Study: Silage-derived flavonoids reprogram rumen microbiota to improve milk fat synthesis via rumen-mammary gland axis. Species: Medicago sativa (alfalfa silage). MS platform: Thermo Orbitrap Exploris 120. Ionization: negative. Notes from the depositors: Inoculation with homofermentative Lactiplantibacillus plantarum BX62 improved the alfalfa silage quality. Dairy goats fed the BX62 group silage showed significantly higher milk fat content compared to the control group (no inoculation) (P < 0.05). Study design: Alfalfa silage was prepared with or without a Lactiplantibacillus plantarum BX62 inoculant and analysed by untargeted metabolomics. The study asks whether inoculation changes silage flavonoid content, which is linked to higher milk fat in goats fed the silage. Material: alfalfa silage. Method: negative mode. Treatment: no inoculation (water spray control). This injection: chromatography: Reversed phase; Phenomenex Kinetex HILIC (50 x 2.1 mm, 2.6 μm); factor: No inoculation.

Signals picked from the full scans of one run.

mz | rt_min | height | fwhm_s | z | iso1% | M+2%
643.2371 | 3.17 | 1.6e6 | 4 | - | - | -
842.1696 | 3.17 | 1.3e6 | 4 | - | - | -
803.2343 | 3.17 | 1.1e6 | 9 | - | - | -
624.6581 | 3.17 | 9.8e5 | 5 | - | - | -
417.1166 | 3.17 | 9.4e5 | 2 | - | - | -
91.0548 | 3.18 | 7.4e6 | 3 | - | - | -
263.0548 | 3.18 | 3.8e6 | 4 | - | - | -
135.0445 | 3.18 | 3.2e6 | 3 | - | - | -
393.0809 | 3.18 | 2.9e6 | 3 | - | - | -
783.1372 | 3.18 | 2.3e6 | 5 | - | - | -
391.1601 | 3.18 | 2.3e6 | 8 | - | - | -
299.0544 | 3.18 | 2.0e6 | 7 | - | - | -
295.0809 | 3.18 | 1.7e6 | 3 | - | - | -
475.1575 | 3.18 | 1.5e6 | 3 | - | - | -
461.1803 | 3.18 | 1.4e6 | 2 | - | - | -
377.1442 | 3.18 | 1.3e6 | 4 | - | - | -
177.0184 | 3.18 | 1.0e6 | 3 | - | - | -
609.1513 | 3.18 | 9.9e5 | 3 | - | - | -
799.1686 | 3.18 | 7.0e6 | 4 | 1 | 39 | 10
511.1150 | 3.18 | 6.2e6 | 6 | 2 | 54 | -
527.2107 | 3.18 | 3.0e6 | 3 | 1 | 24 | -
778.2006 | 3.18 | 2.9e6 | 4 | 2 | 91 | -
615.1900 | 3.18 | 2.8e6 | 6 | 1 | 34 | -
506.2121 | 3.18 | 1.7e6 | 3 | - | - | -
311.1486 | 3.18 | 1.6e6 | 6 | - | - | -
435.2944 | 3.18 | 1.6e6 | 8 | - | - | -
209.0809 | 3.18 | 1.4e6 | 3 | - | - | -
375.1567 | 3.18 | 1.3e6 | 2 | - | - | -
517.2261 | 3.18 | 1.1e6 | 3 | - | - | -
239.0913 | 3.18 | 1.0e6 | 3 | - | - | -
630.2436 | 3.19 | 5.4e6 | 3 | 1 | 37 | -
678.1651 | 3.19 | 4.1e6 | 3 | 1 | 34 | -
811.3135 | 3.19 | 3.0e6 | 7 | 1 | 41 | -
319.0445 | 3.19 | 2.6e6 | 4 | - | - | -
240.0865 | 3.19 | 1.9e6 | 3 | - | - | -
488.0945 | 3.19 | 1.5e6 | 7 | - | - | -
620.1942 | 3.19 | 1.1e6 | 4 | - | - | -
421.0547 | 3.19 | 8.1e6 | 3 | 1 | 24 | -
736.3309 | 3.19 | 7.5e6 | 3 | 2 | 71 | -
475.0863 | 3.19 | 4.0e6 | 3 | 1 | 24 | -
553.2061 | 3.19 | 3.9e6 | 4 | 1 | 34 | -
329.0771 | 3.19 | 2.7e6 | 3 | - | - | -
143.0706 | 3.19 | 2.5e6 | 3 | - | - | -
779.2882 | 3.19 | 2.0e6 | 4 | 1 | 34 | -
350.1439 | 3.19 | 1.8e6 | 3 | - | - | -
314.6178 | 3.19 | 1.8e6 | 3 | - | - | -
512.1190 | 3.19 | 1.7e6 | 5 | - | - | -
706.3192 | 3.19 | 1.6e6 | 3 | 2 | 80 | -
411.2498 | 3.19 | 1.4e6 | 15 | - | - | -
973.6873 | 3.19 | 1.4e6 | 5 | - | - | -
538.2279 | 3.19 | 1.3e6 | 2 | - | - | -
621.2100 | 3.19 | 1.0e6 | 2 | - | - | -
307.1664 | 3.19 | 9.8e5 | 2 | - | - | -
487.5934 | 3.20 | 6.9e6 | 6 | - | - | -
227.1277 | 3.20 | 5.7e6 | 3 | 1 | 13 | -
575.3050 | 3.20 | 5.0e6 | 2 | 1 | 42 | -
331.2110 | 3.20 | 4.1e6 | 3 | 1 | 21 | -
509.1098 | 3.20 | 2.2e6 | 4 | 2 | 37 | -
577.2373 | 3.20 | 2.2e6 | 3 | - | - | -
387.0729 | 3.20 | 2.1e6 | 3 | - | - | -
223.1076 | 3.20 | 2.0e6 | 3 | - | - | -
567.1842 | 3.20 | 1.9e6 | 5 | 1 | 42 | -
271.1898 | 3.20 | 1.6e6 | 2 | - | - | -
663.2641 | 3.20 | 1.5e6 | 4 | - | - | -
404.1916 | 3.20 | 1.1e6 | 2 | - | - | -
796.1994 | 3.20 | 1.1e6 | 4 | - | - | -
763.1947 | 3.20 | 9.5e5 | 3 | - | - | -
262.0709 | 3.21 | 3.7e6 | 4 | - | - | -
358.1490 | 3.21 | 3.3e6 | 4 | - | - | -
613.2271 | 3.21 | 3.2e6 | 3 | 1 | 28 | -
617.2793 | 3.21 | 1.9e6 | 3 | 1 | 36 | -
551.1896 | 3.21 | 1.8e6 | 3 | - | - | -
510.0987 | 3.21 | 1.6e6 | 7 | - | - | -
284.1488 | 3.21 | 1.5e6 | 2 | - | - | -
522.1837 | 3.21 | 1.5e6 | 4 | - | - | -
401.1225 | 3.21 | 1.2e6 | 4 | - | - | -
697.1743 | 3.21 | 1.1e6 | 3 | - | - | -
297.0635 | 3.21 | 6.9e6 | 6 | 1 | 12 | -
900.1749 | 3.21 | 2.5e6 | 7 | 2 | 96 | -
269.1381 | 3.21 | 1.8e6 | 5 | - | - | -
372.1655 | 3.21 | 1.3e6 | 3 | - | - | -
331.0444 | 3.21 | 1.2e6 | 5 | - | - | -
387.1440 | 3.21 | 1.0e6 | 2 | - | - | -
333.1178 | 3.21 | 1.0e6 | 8 | - | - | -
331.1384 | 3.21 | 1.0e6 | 10 | - | - | -
422.2011 | 3.21 | 1.0e6 | 14 | - | - | -
91.9084 | 3.21 | 9.6e5 | 4 | - | - | -
373.1485 | 3.22 | 7.7e6 | 4 | 1 | 20 | -
567.1331 | 3.22 | 7.0e6 | 4 | 1 | 32 | -
496.1097 | 3.22 | 6.3e6 | 5 | 2 | 52 | -
406.0885 | 3.22 | 3.3e6 | 5 | 2 | 47 | -
813.1888 | 3.22 | 2.7e6 | 4 | 1 | 52 | -
307.1175 | 3.22 | 2.4e6 | 4 | - | - | -
258.1336 | 3.22 | 2.2e6 | 4 | - | - | -
303.0890 | 3.22 | 2.2e6 | 4 | - | - | -
787.2050 | 3.22 | 1.9e6 | 4 | - | - | -
342.1538 | 3.22 | 1.6e6 | 4 | - | - | -
328.1749 | 3.22 | 1.4e6 | 4 | - | - | -
653.1492 | 3.22 | 1.4e6 | 3 | - | - | -
391.1956 | 3.22 | 1.2e6 | 10 | - | - | -
